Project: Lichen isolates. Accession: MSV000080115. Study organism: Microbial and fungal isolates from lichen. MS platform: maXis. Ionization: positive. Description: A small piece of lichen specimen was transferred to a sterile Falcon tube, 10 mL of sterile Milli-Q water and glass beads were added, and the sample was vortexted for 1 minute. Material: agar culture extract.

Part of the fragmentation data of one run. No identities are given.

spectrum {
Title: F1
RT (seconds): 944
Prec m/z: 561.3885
#M/Z Int.
228.2771 5.33
264.9023 7.03
277.1100 5.20
283.8673 5.72
357.9092 7.15
390.1994 5.07
407.8717 4.94
422.1563 5.33
424.1421 6.37
438.0814 6.63
458.1658 5.33
527.8571 6.24
540.4013 6.11
561.3944 100.00
}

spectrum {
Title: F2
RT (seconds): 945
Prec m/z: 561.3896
#M/Z Int.
288.8686 5.25
301.9186 5.39
339.3871 5.66
424.0184 6.63
430.1927 5.39
491.0281 5.66
495.2182 6.08
507.2721 6.22
526.4487 5.11
552.9936 5.25
553.8177 5.66
557.8580 7.87
559.4123 6.08
561.3943 100.00
}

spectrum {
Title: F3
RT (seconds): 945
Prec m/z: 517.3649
#M/Z Int.
151.9704 6.96
158.9586 8.22
171.1386 7.68
242.9119 6.43
243.9305 7.50
302.6904 7.32
318.0621 6.96
383.1770 6.43
412.3128 7.86
459.7641 8.22
481.3728 8.39
515.3140 6.61
515.3628 7.32
517.3660 100.00
}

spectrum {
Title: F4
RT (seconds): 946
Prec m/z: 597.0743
#M/Z Int.
129.0696 8.70
158.9668 12.61
173.1231 8.53
209.0873 8.35
214.1776 9.06
226.9481 12.61
299.2613 8.70
378.6860 9.06
406.9347 8.53
415.7997 10.83
473.1715 10.48
563.3596 11.19
595.3646 11.36
597.0807 100.00
}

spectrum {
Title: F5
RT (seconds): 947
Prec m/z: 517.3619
#M/Z Int.
206.8312 58.07
313.1892 71.00
334.3819 64.54
334.8589 93.57
343.2185 77.43
344.9242 66.14
362.9189 62.93
433.2487 85.54
459.4182 56.47
476.8546 100.00
485.3020 100.00
497.2886 72.61
514.3480 64.54
515.3428 67.75
}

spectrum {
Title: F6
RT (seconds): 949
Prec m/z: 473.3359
#M/Z Int.
122.9482 3.77
176.9893 3.60
180.0877 3.86
201.7705 4.20
314.7204 5.31
337.1385 4.63
372.1806 3.77
405.1226 4.63
413.2556 3.77
444.3902 4.11
450.9557 3.86
456.4885 3.86
470.3684 4.20
473.3425 100.00
}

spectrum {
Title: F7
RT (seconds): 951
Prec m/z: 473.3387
#M/Z Int.
103.8974 3.63
130.0712 3.87
238.9021 5.57
239.1668 3.71
310.8550 4.76
372.2188 3.71
373.2179 3.87
378.3341 4.20
412.6566 4.03
431.2174 4.20
432.1685 3.63
449.1776 3.63
470.0728 5.25
473.3419 100.00
}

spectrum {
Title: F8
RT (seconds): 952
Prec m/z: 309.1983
#M/Z Int.
78.9785 5.34
87.1056 5.15
116.9644 5.91
149.0173 6.48
152.8574 4.77
210.1766 4.67
227.0003 5.72
233.7857 4.96
269.2932 5.44
276.6991 4.96
284.2886 9.82
307.1621 5.24
307.2600 6.77
309.1998 100.00
}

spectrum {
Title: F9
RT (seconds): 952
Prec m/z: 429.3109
#M/Z Int.
159.1191 5.76
173.0864 4.97
223.2166 6.02
226.9483 23.56
237.8201 6.15
330.2890 8.64
331.3424 6.02
334.2737 5.89
362.9189 5.24
415.0086 4.84
423.2520 5.24
427.2745 6.94
427.3457 4.97
429.3147 100.00
}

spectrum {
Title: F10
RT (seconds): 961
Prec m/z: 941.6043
#M/Z Int.
130.0531 2.10
247.0400 1.91
247.0963 1.91
266.9340 1.99
301.0791 2.14
381.3095 1.91
398.2995 2.10
416.3026 4.25
469.3484 2.06
586.2293 1.99
763.1091 1.91
817.9674 1.95
939.1451 2.34
941.6182 100.00
}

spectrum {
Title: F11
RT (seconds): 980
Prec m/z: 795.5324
#M/Z Int.
133.0872 8.10
158.9562 9.17
226.9496 8.10
289.8066 8.31
320.8550 7.89
370.2361 8.53
567.5776 5.33
607.8707 8.10
649.9283 9.17
680.9124 8.31
715.7881 10.02
778.5597 7.68
792.7582 8.53
795.5400 100.00
}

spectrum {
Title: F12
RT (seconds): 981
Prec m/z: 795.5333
#M/Z Int.
200.9431 12.08
250.8874 12.30
266.9765 9.17
314.8689 12.08
337.1328 8.50
408.2417 10.29
481.2733 10.06
502.8759 9.39
503.3134 8.72
567.7515 9.84
596.1071 9.39
647.8554 11.86
792.5967 8.72
795.5430 100.00
}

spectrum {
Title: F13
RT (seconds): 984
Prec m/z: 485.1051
#M/Z Int.
97.0982 2.28
226.9481 2.50
254.1324 1.80
282.8822 2.02
346.1977 1.87
353.1166 2.39
409.7711 2.35
438.7419 2.09
445.7424 1.91
454.2036 1.84
482.2846 4.33
483.2878 2.83
483.3515 3.12
485.1107 100.00
}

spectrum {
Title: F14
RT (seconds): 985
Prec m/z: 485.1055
#M/Z Int.
285.1732 1.28
290.3221 1.45
314.2933 1.21
329.3860 1.18
336.3108 1.23
393.9513 1.21
411.7397 1.33
438.2062 1.54
443.1743 1.50
447.2228 1.35
482.2979 2.32
482.4549 1.33
482.8038 1.21
485.1120 100.00
}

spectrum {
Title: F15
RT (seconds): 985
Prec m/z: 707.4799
#M/Z Int.
197.0934 4.53
226.9498 4.76
265.1744 4.76
277.1799 6.12
334.8341 4.64
363.0106 4.64
442.8643 5.89
540.0865 6.57
642.4406 4.76
647.9159 5.55
692.4658 4.76
704.5491 4.76
705.5903 5.32
707.4869 100.00
}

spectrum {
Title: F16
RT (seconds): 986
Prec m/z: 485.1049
#M/Z Int.
226.9374 2.50
278.7757 2.50
374.9307 2.67
429.2643 3.05
441.2901 3.48
443.0060 2.56
444.2302 2.72
446.3008 2.61
462.0031 2.72
464.4363 2.77
475.2596 2.67
482.2892 3.97
483.2542 3.86
485.1093 100.00
}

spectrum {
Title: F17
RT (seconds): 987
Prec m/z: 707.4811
#M/Z Int.
175.0429 3.62
175.1219 3.22
184.0785 4.91
187.0338 3.86
291.0785 4.26
295.9479 3.46
300.9510 3.78
324.0715 3.22
331.2195 3.22
385.1354 3.38
403.0654 3.70
590.9271 4.67
672.5651 4.02
707.4885 100.00
}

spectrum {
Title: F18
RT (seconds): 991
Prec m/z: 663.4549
#M/Z Int.
226.9519 2.09
288.0980 1.45
290.8613 1.26
375.3010 1.26
484.1369 1.48
541.8035 1.56
598.3875 1.21
616.2021 1.42
631.8842 1.21
633.3109 1.48
659.5203 1.96
661.3903 1.69
661.4377 1.64
663.4631 100.00
}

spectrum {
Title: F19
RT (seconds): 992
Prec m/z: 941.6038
#M/Z Int.
149.1351 2.03
158.9561 1.99
226.9566 3.98
228.9630 1.90
414.3039 2.87
434.8914 2.03
511.3195 1.99
621.4705 1.99
640.9324 1.99
758.5629 2.08
763.0318 1.94
853.1766 2.78
893.1031 1.94
941.6157 100.00
}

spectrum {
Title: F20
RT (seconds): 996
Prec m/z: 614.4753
#M/Z Int.
133.0846 22.39
157.0971 21.40
171.1179 23.88
209.1337 25.88
272.2642 22.89
273.1718 21.40
275.1984 23.88
415.2932 23.88
443.9664 22.39
509.3997 23.39
597.4506 36.33
598.4573 29.86
598.4949 21.89
614.4699 100.00
}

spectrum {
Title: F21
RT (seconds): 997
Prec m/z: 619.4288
#M/Z Int.
173.0761 2.46
323.1050 1.29
326.6603 1.48
329.2050 1.54
337.9623 1.32
338.2625 1.46
342.8833 1.32
384.2646 1.40
462.4141 1.29
515.9567 1.54
547.3401 1.32
616.4717 1.48
617.7100 2.55
619.4364 100.00
}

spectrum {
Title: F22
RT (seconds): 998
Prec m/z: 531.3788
#M/Z Int.
147.9004 6.82
189.0784 7.92
242.8469 6.97
367.2205 7.60
369.2602 6.18
387.2596 11.57
435.3647 9.67
459.8198 5.70
464.1064 7.13
472.2806 6.50
488.2621 9.35
525.7140 6.02
529.3480 5.07
531.3827 100.00
}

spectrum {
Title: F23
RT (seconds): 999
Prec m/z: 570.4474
#M/Z Int.
133.0826 49.45
153.0496 50.55
177.1111 47.25
178.1087 59.33
228.2468 65.93
246.1241 68.13
277.1300 63.73
304.9248 49.45
313.2847 48.35
396.0083 51.65
437.9286 56.03
529.0004 46.15
553.4345 100.00
568.3215 51.65
}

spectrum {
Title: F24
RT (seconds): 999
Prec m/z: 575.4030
#M/Z Int.
184.8872 0.65
208.2568 0.66
370.8878 0.73
427.8970 0.73
436.0964 0.63
436.7783 0.63
449.7224 0.62
513.3745 0.63
544.5132 0.62
561.3384 0.66
570.0728 0.63
571.8401 0.68
572.3673 0.62
575.4111 100.00
}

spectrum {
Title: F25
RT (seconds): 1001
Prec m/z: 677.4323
#M/Z Int.
226.9497 8.98
358.1010 8.58
377.1003 11.18
472.9126 9.78
473.3499 10.58
488.9007 8.39
537.9191 8.78
552.9614 7.98
628.4071 9.18
639.0345 11.18
658.4507 8.58
675.4287 8.18
675.6305 8.98
677.4385 100.00
}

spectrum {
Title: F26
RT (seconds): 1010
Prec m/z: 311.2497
#M/Z Int.
173.0791 4.05
223.1311 4.39
226.2549 5.85
226.9590 6.19
251.9511 6.63
260.2003 5.18
273.1850 3.94
273.7116 6.19
298.2576 3.94
309.1278 6.41
309.2074 13.83
311.2540 100.00
}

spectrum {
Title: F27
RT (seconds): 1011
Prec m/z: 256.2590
#M/Z Int.
102.0896 11.18
116.0194 5.76
116.1073 5.18
126.9574 5.06
149.1279 4.24
217.2505 4.94
228.8307 4.24
237.7746 4.35
239.1503 8.36
241.2740 4.71
254.2116 4.59
256.2620 100.00
}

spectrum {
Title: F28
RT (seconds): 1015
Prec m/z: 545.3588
#M/Z Int.
193.1673 7.67
211.1880 7.13
263.0457 8.20
311.1533 6.95
320.9904 7.13
350.8607 8.20
394.2906 7.13
401.3053 6.41
441.4199 7.49
499.3322 7.13
509.3859 8.73
520.5922 6.95
543.3511 4.81
545.3607 100.00
}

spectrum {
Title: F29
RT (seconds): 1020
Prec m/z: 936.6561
#M/Z Int.
129.9851 33.59
200.9488 35.11
226.9491 100.00
232.0942 32.81
261.1353 41.99
397.2691 34.35
415.3041 43.51
446.9243 39.70
501.3061 32.06
560.5468 40.45
813.7327 33.59
868.5837 33.59
933.1718 35.89
934.8871 31.30
}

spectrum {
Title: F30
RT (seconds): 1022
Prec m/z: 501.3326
#M/Z Int.
155.0259 6.27
164.1474 6.40
202.1127 6.40
318.9257 7.56
325.0760 6.53
362.9258 8.20
392.3449 6.40
467.2891 6.40
467.7930 8.45
492.8121 7.81
498.5997 7.04
499.3705 19.97
499.4882 7.04
501.3379 100.00
}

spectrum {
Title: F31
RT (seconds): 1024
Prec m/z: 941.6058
#M/Z Int.
226.9541 7.79
299.7238 5.11
579.4883 5.75
672.9077 8.43
717.6758 6.64
788.8808 5.36
818.7145 6.00
844.5666 5.62
847.4612 5.62
861.9506 5.75
870.5739 5.36
914.4305 5.75
939.5831 13.66
941.6152 100.00
}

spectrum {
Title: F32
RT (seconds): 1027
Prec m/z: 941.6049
#M/Z Int.
216.9205 5.92
242.9155 5.92
313.1582 7.63
416.3163 5.66
451.1884 5.66
477.1687 6.71
722.2310 6.45
752.6767 6.32
764.4134 5.79
770.9042 5.92
806.2437 5.92
834.5426 6.71
939.8413 5.79
941.6175 100.00
}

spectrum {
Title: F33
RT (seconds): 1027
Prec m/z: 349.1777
#M/Z Int.
158.9664 7.63
159.0844 6.38
284.9885 7.48
288.1964 6.85
309.1837 6.38
330.2319 6.85
346.8166 5.61
347.1539 4.83
347.2523 8.26
349.1805 100.00
}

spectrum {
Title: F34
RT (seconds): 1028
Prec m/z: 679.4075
#M/Z Int.
146.1172 4.70
175.1223 3.85
184.0709 3.62
219.1741 6.09
351.1560 3.85
401.2144 3.47
419.8410 3.54
546.3032 4.39
550.3161 3.62
577.4919 3.47
636.9790 3.70
676.7648 3.47
677.4311 6.16
679.4164 100.00
}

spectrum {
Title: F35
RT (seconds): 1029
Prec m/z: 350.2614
#M/Z Int.
78.9840 23.59
113.8642 24.16
165.1564 24.16
173.1315 23.03
181.0534 20.22
210.9484 19.67
221.1523 20.22
277.1901 24.72
288.1965 21.34
333.3101 25.84
336.3111 33.15
348.1859 20.22
348.2933 28.64
350.2569 100.00
}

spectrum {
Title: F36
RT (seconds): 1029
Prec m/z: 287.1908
#M/Z Int.
46.0037 4.61
99.8895 4.41
133.0851 4.71
151.1572 4.41
160.1406 4.41
207.2099 4.51
208.2225 5.29
225.2128 5.59
241.2185 5.20
241.8558 5.29
243.2326 5.49
244.2365 21.37
252.2481 5.20
287.1943 100.00
}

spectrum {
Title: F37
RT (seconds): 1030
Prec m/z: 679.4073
#M/Z Int.
146.1158 4.27
153.1385 4.08
203.1414 4.45
268.2726 4.82
331.1188 4.27
377.2205 4.08
379.2606 4.45
380.3214 4.64
452.4283 4.17
473.1296 4.17
540.0731 4.45
577.4775 4.17
677.4476 10.94
679.4167 100.00
}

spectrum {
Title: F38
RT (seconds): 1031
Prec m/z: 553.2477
#M/Z Int.
184.8927 5.06
263.9412 4.69
287.1919 11.22
288.1922 6.07
299.2530 6.71
346.8650 4.79
419.1825 10.77
420.1922 4.79
471.3476 4.69
510.1734 4.79
537.4742 6.16
546.4707 4.69
551.3970 24.29
553.2559 100.00
}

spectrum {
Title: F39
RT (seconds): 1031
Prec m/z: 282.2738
#M/Z Int.
109.1043 8.63
111.1178 8.46
117.0099 8.46
123.1127 8.80
125.1363 9.47
128.1377 8.46
217.0965 9.47
225.0708 8.29
225.2231 13.20
243.2305 100.00
244.2420 9.14
247.2434 26.73
261.2426 13.02
282.2770 58.69
}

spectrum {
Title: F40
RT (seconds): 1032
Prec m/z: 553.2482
#M/Z Int.
147.0425 6.30
197.9718 6.05
266.8757 5.28
295.2504 5.92
315.1091 7.21
419.1800 13.12
461.2983 5.28
518.4924 6.05
537.4952 12.23
537.9933 5.28
541.6977 5.40
551.3367 5.28
551.3912 6.43
553.2538 100.00
}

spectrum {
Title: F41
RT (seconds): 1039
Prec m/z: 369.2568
#M/Z Int.
100.9784 7.35
162.0046 7.64
165.1588 6.65
187.1184 6.22
198.9418 7.21
265.2683 5.94
280.3435 5.80
282.9925 5.94
287.1968 6.79
292.2719 5.80
299.8301 5.80
324.9575 6.22
325.2090 13.87
369.2583 100.00
}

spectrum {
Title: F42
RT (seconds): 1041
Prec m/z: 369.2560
#M/Z Int.
107.9658 6.32
131.1152 6.91
137.0940 7.50
158.0816 6.62
179.0714 7.06
185.0305 7.79
219.8929 6.47
236.1720 7.21
307.2476 6.62
308.2147 6.91
313.2883 8.83
367.2116 7.79
367.2817 6.76
369.2584 100.00
}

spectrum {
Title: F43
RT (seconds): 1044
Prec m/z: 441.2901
#M/Z Int.
140.8601 4.94
171.0088 5.03
176.0719 4.84
207.0307 6.36
225.0439 5.41
315.1547 4.84
359.0325 11.21
377.1973 4.94
386.9469 4.84
429.0865 10.83
438.3031 5.03
439.2952 10.45
439.3761 6.27
441.2956 100.00
}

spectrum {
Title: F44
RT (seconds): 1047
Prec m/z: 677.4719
#M/Z Int.
115.0822 10.33
167.1343 8.06
215.0295 6.08
215.1433 6.84
301.0620 6.08
310.2730 6.23
379.3378 5.77
441.2991 9.88
456.1740 7.45
489.1208 7.45
665.6670 6.99
675.4536 10.49
675.6617 13.53
677.4780 100.00
}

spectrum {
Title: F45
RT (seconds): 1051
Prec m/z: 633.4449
#M/Z Int.
121.1014 6.57
135.0787 6.57
149.0867 5.58
159.1120 6.57
175.1144 5.83
183.1046 9.06
224.9036 6.33
226.9519 10.30
235.1548 6.82
244.9923 6.70
311.7932 5.83
362.9275 5.95
430.8985 6.08
633.4526 100.00
}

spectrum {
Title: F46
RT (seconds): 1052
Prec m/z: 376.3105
#M/Z Int.
95.0904 6.99
116.1114 6.57
122.0295 5.89
210.1075 5.62
238.1519 5.48
246.2176 5.75
268.7188 5.48
276.2227 7.67
283.0291 6.57
307.1670 7.12
308.8822 5.62
314.1553 7.12
373.2292 6.03
376.3155 100.00
}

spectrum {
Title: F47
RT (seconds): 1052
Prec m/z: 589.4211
#M/Z Int.
137.1335 5.29
173.0787 5.81
179.0393 4.33
184.8815 4.65
319.9107 4.76
372.1673 4.02
418.9432 4.12
467.9001 3.91
469.2185 5.18
496.3394 4.44
584.7982 4.33
589.4252 100.00
}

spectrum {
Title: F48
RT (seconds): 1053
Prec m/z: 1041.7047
#M/Z Int.
129.9826 5.57
158.9611 5.57
182.9972 5.68
226.9434 4.46
281.1002 4.79
430.9012 5.57
439.2771 4.57
441.2935 100.00
442.2963 39.97
443.2941 10.80
446.0191 4.79
505.8475 4.57
622.8752 4.34
893.3465 4.90
}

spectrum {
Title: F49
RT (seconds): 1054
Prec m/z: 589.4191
#M/Z Int.
173.0782 6.94
279.1716 3.05
341.0100 3.44
345.2427 2.85
443.5009 3.83
451.0739 3.44
473.3627 3.50
474.4200 3.18
548.7289 3.18
580.5563 4.28
586.4990 2.98
587.4608 3.96
587.5345 3.89
589.4255 100.00
}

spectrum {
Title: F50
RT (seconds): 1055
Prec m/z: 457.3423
#M/Z Int.
186.0717 31.41
209.1395 33.98
275.0466 33.98
280.9571 26.93
306.9756 24.36
333.1389 28.20
352.0514 28.84
365.0080 35.89
387.2833 26.27
388.2122 23.73
396.2973 33.34
427.7198 25.00
436.1419 32.68
455.3006 100.00
}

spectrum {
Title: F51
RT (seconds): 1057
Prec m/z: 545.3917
#M/Z Int.
173.0737 59.28
213.1218 72.08
306.0833 67.43
313.2847 66.25
404.9862 59.28
481.2814 65.08
508.8697 59.28
537.4789 69.74
539.9243 66.25
540.4332 59.28
542.6102 62.77
543.3244 68.56
543.3809 100.00
543.4678 79.02
}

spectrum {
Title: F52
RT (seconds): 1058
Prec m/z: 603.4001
#M/Z Int.
141.0799 5.59
144.0888 9.72
168.0905 6.37
173.0779 5.47
196.1250 6.03
201.0475 6.37
261.1675 6.93
313.2049 5.59
509.3589 10.06
557.4001 6.59
600.4111 7.26
601.4040 8.27
601.4731 6.48
603.4073 100.00
}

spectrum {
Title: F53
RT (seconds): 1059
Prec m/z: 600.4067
#M/Z Int.
100.8686 33.33
105.0715 31.37
143.0818 30.05
145.0940 35.30
159.1120 30.05
174.0782 33.98
215.1756 31.37
233.1567 32.69
278.1353 32.69
312.3292 30.05
313.2082 100.00
328.2167 32.69
475.3097 32.03
598.4532 32.69
}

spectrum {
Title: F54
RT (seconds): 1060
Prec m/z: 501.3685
#M/Z Int.
173.0805 3.37
227.9465 3.30
239.1025 3.37
308.7010 4.32
355.2557 3.67
385.6950 3.96
387.9224 3.23
407.3494 3.37
420.2365 3.96
441.2980 4.47
455.3668 3.37
491.4173 4.18
499.5161 3.67
501.3752 100.00
}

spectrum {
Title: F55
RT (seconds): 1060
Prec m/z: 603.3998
#M/Z Int.
119.0868 6.99
158.9689 6.99
166.1349 7.67
195.1145 8.08
213.1279 7.26
224.1549 6.85
313.2086 20.41
314.2076 10.69
508.3570 9.59
522.3430 7.40
590.3188 8.36
600.4030 8.36
600.4277 8.63
603.4020 100.00
}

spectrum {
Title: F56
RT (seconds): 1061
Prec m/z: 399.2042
#M/Z Int.
158.0968 4.17
265.9580 3.72
275.8396 4.62
300.1407 4.28
314.2512 5.07
340.3455 4.06
355.2827 4.62
357.1961 4.96
357.3898 5.07
364.2064 5.30
397.3225 6.99
399.2065 100.00
}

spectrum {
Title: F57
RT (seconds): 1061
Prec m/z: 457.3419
#M/Z Int.
241.8774 4.28
253.2987 4.10
300.1924 4.95
322.9588 4.00
351.8575 4.95
392.2427 4.19
432.0409 4.76
440.8688 4.48
441.3328 4.67
450.5461 4.57
455.2774 6.57
455.2992 6.19
455.3414 5.43
457.3484 100.00
}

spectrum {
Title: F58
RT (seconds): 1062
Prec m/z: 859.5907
#M/Z Int.
104.9267 7.89
256.9005 8.26
257.9320 10.46
258.2102 8.62
262.8654 9.72
278.2481 8.44
302.9057 10.09
322.2974 9.17
331.8399 8.07
347.1652 8.26
441.2951 100.00
442.3020 17.25
443.2500 8.07
510.4790 9.91
}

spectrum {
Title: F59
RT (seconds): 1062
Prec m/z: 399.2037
#M/Z Int.
121.1452 87.94
156.1383 68.97
181.1284 74.12
197.9802 100.00
209.9550 67.24
244.0771 72.39
244.2979 98.23
317.2929 87.94
325.9956 81.03
340.9847 82.72
379.3302 75.84
396.1629 86.17
397.2254 70.66
397.3184 89.63
}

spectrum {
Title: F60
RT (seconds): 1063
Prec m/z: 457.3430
#M/Z Int.
203.0620 3.92
279.7409 4.20
279.9107 4.10
336.9171 4.48
356.2769 3.82
367.0494 3.82
385.1713 3.73
401.3600 4.29
423.2549 4.85
434.9086 3.73
438.3731 6.16
455.2752 9.23
455.3067 12.50
457.3486 100.00
}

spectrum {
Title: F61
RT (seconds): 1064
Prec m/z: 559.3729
#M/Z Int.
216.9250 7.13
226.9498 6.97
240.9340 6.81
266.9731 6.65
271.0473 6.97
313.2708 8.91
357.2993 6.97
362.9272 6.97
436.2168 7.94
451.3235 7.29
538.4756 7.13
556.3507 6.81
557.2968 10.37
559.3808 100.00
}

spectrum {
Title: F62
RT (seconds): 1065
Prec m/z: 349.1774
#M/Z Int.
129.9964 5.67
148.9797 4.82
173.0240 4.82
179.0689 6.51
226.9528 4.34
228.1057 6.15
235.1547 6.51
278.9291 4.71
281.9195 5.31
330.9557 6.63
347.2205 4.46
347.2689 6.03
349.1809 100.00
}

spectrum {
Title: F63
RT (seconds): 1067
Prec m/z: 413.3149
#M/Z Int.
183.1622 86.41
202.8837 66.09
219.1592 71.22
301.2147 66.09
310.3123 83.08
314.2059 67.79
333.0817 71.22
352.4034 79.68
354.2255 88.14
371.1719 100.00
396.4173 74.55
397.4325 79.68
410.4493 67.79
410.7477 77.95
}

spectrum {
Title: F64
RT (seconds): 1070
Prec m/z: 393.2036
#M/Z Int.
111.1031 7.04
146.0620 8.80
148.1720 7.04
148.9337 6.45
200.8361 6.60
202.0593 7.62
208.9010 6.45
245.7938 7.77
277.1373 6.60
317.2897 6.30
390.3060 6.60
391.2259 7.04
391.2773 10.56
393.2072 100.00
}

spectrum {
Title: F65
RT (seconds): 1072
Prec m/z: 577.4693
#M/Z Int.
120.0569 5.44
137.1361 4.78
144.1175 6.00
234.9900 4.69
314.2760 4.69
362.9295 6.84
372.1618 4.78
441.2890 5.44
443.3106 7.31
507.4302 4.87
575.0988 11.53
575.3641 7.50
575.3994 5.06
577.4766 100.00
}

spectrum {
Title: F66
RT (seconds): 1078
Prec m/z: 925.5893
#M/Z Int.
236.1663 9.77
261.1227 9.25
329.1263 9.42
334.0701 8.20
365.1683 8.03
531.6371 12.39
543.9520 12.39
565.9684 7.86
636.0001 9.08
790.0330 11.17
922.0134 100.00
922.8705 8.20
923.0046 45.19
923.9472 8.37
}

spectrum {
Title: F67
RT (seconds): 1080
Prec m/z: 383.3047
#M/Z Int.
111.0651 87.48
199.1439 100.00
205.1916 82.17
259.8467 85.74
271.2338 80.35
292.2514 92.87
295.1953 85.74
301.3000 94.69
305.1263 82.17
321.2900 91.12
363.2227 80.35
365.3158 91.12
367.3304 82.17
368.3312 83.92
}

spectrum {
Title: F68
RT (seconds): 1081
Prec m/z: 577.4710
#M/Z Int.
157.0864 9.24
438.1769 7.99
441.2814 15.23
442.3004 8.49
480.9977 6.99
514.7732 7.12
540.3454 6.99
559.5522 6.74
573.3583 7.62
574.0272 6.62
574.5389 7.62
575.3792 10.11
575.4179 12.85
577.4772 100.00
}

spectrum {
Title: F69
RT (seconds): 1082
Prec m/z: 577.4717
#M/Z Int.
130.9878 3.11
188.1029 3.23
339.2999 3.17
407.2491 3.11
441.2842 4.04
442.3047 6.04
458.2130 3.11
477.2603 3.61
496.3141 4.23
552.8920 3.11
574.0333 3.55
575.3369 5.79
575.4031 5.10
577.4778 100.00
}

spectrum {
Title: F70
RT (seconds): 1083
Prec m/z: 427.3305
#M/Z Int.
189.0158 75.05
226.9481 61.14
299.0556 56.95
307.2271 56.95
308.2886 62.55
331.0935 54.18
338.3181 75.05
346.0092 58.36
363.0186 54.18
371.1412 56.95
381.3023 59.73
383.2130 61.14
410.4227 100.00
419.8533 79.18
}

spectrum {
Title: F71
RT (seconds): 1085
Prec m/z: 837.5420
#M/Z Int.
226.9471 7.86
356.7473 7.40
376.9966 6.65
414.4216 8.01
441.2980 9.36
463.4173 6.65
498.9072 7.25
510.7987 7.55
519.8489 6.80
528.8184 7.55
649.3463 7.10
701.8951 7.25
835.5575 11.48
837.5489 100.00
}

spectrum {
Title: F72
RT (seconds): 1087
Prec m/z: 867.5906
#M/Z Int.
399.3347 11.56
409.3163 10.75
441.2926 17.24
448.3129 9.33
452.2462 9.33
455.2745 22.11
487.3772 10.35
577.4680 24.55
580.9456 9.94
615.9315 10.96
701.9263 9.12
864.7726 11.16
865.8582 10.14
867.5906 100.00
}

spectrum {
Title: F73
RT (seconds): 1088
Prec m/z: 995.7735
#M/Z Int.
192.0406 2.25
250.1912 2.40
332.1083 2.17
353.1693 2.29
437.1822 2.48
437.3029 2.36
441.2949 100.00
442.2990 24.11
443.3056 9.73
445.3310 2.09
483.3176 2.02
577.4756 30.35
578.4817 8.72
579.4897 3.30
}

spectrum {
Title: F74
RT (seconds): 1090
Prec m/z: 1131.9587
#M/Z Int.
267.1783 3.05
379.3536 3.67
408.3102 4.46
474.2950 3.54
502.4164 3.18
513.1359 3.18
517.5821 3.05
543.3252 3.30
577.4785 100.00
578.4828 47.34
579.4897 15.33
580.4969 2.99
711.6470 3.05
944.8948 3.05
}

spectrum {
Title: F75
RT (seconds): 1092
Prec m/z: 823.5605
#M/Z Int.
129.9873 23.72
152.1007 27.11
158.1743 21.61
250.1774 77.51
266.1789 22.03
272.9140 22.46
293.1337 21.61
362.2959 24.57
407.2849 21.61
408.3143 100.00
409.3096 36.85
441.2926 90.23
442.3080 38.98
551.4930 25.43
}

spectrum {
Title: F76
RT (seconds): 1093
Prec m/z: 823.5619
#M/Z Int.
83.8890 10.49
221.1791 11.26
253.1618 10.29
265.9669 9.71
269.1994 11.65
278.2583 10.10
282.9529 9.52
408.3107 12.62
469.6770 11.46
564.9431 10.10
815.1932 9.52
821.5522 9.52
821.6214 10.88
823.5683 100.00
}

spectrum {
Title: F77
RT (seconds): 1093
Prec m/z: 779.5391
#M/Z Int.
173.0739 7.14
180.0559 6.29
226.9513 6.57
226.9801 7.14
362.2417 8.25
418.5045 6.57
455.2908 7.28
471.3133 6.43
543.0797 6.85
581.5218 6.85
597.2258 7.14
639.6647 7.83
772.5362 9.65
779.5432 100.00
}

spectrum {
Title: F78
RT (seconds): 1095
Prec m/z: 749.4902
#M/Z Int.
184.0725 90.06
191.0628 43.95
243.2230 43.95
333.9538 34.74
577.4691 61.69
577.5353 39.71
578.4709 58.15
592.3716 43.95
695.3461 41.83
709.3708 100.00
710.3881 77.99
711.3784 87.20
747.4117 36.86
747.5670 56.72
}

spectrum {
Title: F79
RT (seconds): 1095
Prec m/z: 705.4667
#M/Z Int.
149.1354 10.33
179.1224 8.51
197.0098 9.60
211.0035 10.14
260.9426 8.33
268.1717 9.42
292.3304 9.24
383.2911 9.06
430.9663 7.61
451.9291 8.15
512.8251 8.15
631.1505 10.51
703.6523 12.32
705.4731 100.00
}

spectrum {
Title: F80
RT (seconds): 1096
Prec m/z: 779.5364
#M/Z Int.
203.1923 5.00
207.9926 4.79
223.0684 5.11
226.9479 17.13
384.9367 4.79
428.3087 5.43
480.9411 5.00
590.5021 5.96
613.1579 5.00
622.3793 4.90
645.0665 5.53
663.8143 6.06
759.5175 4.90
779.5449 100.00
}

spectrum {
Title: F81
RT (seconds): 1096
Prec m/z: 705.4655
#M/Z Int.
91.9283 6.98
195.1004 7.68
353.3372 6.70
447.3448 6.84
469.4045 7.26
491.9421 7.12
586.4222 7.40
612.4976 6.43
631.8797 7.26
662.8505 6.70
681.0167 6.98
694.9921 6.70
702.5889 8.10
705.4697 100.00
}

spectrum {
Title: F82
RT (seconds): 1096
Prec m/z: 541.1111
#M/Z Int.
170.9982 39.99
217.0992 47.81
301.0688 37.39
371.1599 39.14
389.2570 37.39
431.9702 37.39
441.2931 100.00
444.3105 39.99
483.3361 36.51
497.2965 36.51
505.3379 44.34
516.9342 37.39
522.9341 63.46
539.4099 72.15
}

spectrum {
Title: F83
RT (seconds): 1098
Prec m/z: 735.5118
#M/Z Int.
95.0943 2.76
158.9988 2.65
164.1167 2.93
203.1666 2.88
205.0491 3.28
296.0988 2.76
341.0210 2.82
514.8588 2.82
580.5034 2.88
646.7961 2.70
710.4835 2.53
730.6472 2.88
732.5907 4.14
735.5216 100.00
}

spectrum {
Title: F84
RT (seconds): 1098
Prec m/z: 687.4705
#M/Z Int.
129.9865 20.81
295.1030 8.29
337.1286 8.15
508.4393 8.15
515.3506 16.44
515.3749 19.36
516.3790 9.17
547.4741 11.79
577.4665 9.46
577.5387 8.01
588.8439 8.01
684.4528 12.23
685.4471 17.61
687.4794 100.00
}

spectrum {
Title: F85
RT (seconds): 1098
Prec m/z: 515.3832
#M/Z Int.
88.0072 6.27
149.0403 5.86
165.0896 6.41
211.0840 8.23
225.0316 6.27
282.2796 6.84
327.9675 6.41
405.3587 6.14
416.0357 6.70
449.1777 6.00
469.3568 7.67
494.5898 7.81
500.2764 7.39
515.3870 100.00
}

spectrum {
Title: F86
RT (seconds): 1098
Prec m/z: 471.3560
#M/Z Int.
109.0958 63.06
126.1378 72.29
190.9606 69.23
199.9706 64.61
207.0376 69.23
271.8374 63.06
300.8718 75.36
306.1320 58.44
395.7703 67.68
453.3424 63.06
453.3933 67.68
460.8490 64.61
468.3655 66.16
469.3006 100.00
}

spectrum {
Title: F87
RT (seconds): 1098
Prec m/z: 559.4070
#M/Z Int.
129.9829 7.64
217.8051 8.59
263.0135 7.44
309.1903 10.50
314.2895 9.35
329.2123 7.44
351.9018 8.97
363.1582 8.40
408.4704 8.40
416.9699 8.40
459.3419 7.44
543.4282 8.97
557.4412 15.65
559.4096 100.00
}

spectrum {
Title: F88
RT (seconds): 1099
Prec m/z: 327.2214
#M/Z Int.
115.0737 6.55
149.1279 7.26
164.1525 7.43
186.2211 6.90
228.1748 6.90
265.2555 8.14
266.2553 8.14
284.1725 7.79
292.2993 7.26
309.2641 7.97
311.1431 8.14
325.2268 8.14
325.2610 7.79
327.2236 100.00
}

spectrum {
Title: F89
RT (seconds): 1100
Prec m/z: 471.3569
#M/Z Int.
146.8301 5.61
166.1503 5.74
265.9594 6.92
291.1774 7.31
327.2149 5.48
328.2310 6.27
393.9315 5.74
399.2072 7.97
418.2475 6.14
457.2331 7.05
468.3874 6.01
469.2651 6.40
469.3248 21.80
471.3625 100.00
}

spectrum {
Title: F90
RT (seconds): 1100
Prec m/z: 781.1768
#M/Z Int.
151.1448 7.23
169.1086 7.23
223.0922 7.98
259.0871 7.83
265.7971 7.83
287.0384 7.38
289.1634 9.64
357.0582 7.68
441.3062 7.68
534.0761 7.68
583.2166 7.53
777.5701 12.81
779.5231 25.76
781.1846 100.00
}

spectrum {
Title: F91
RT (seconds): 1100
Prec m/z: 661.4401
#M/Z Int.
252.2669 7.79
263.2075 8.95
377.1931 7.79
380.2105 8.29
383.2357 10.28
408.4225 8.46
468.4369 14.60
486.4522 9.12
525.3357 8.12
555.3840 7.79
578.4768 10.61
657.8943 7.79
659.4939 10.78
661.4477 100.00
}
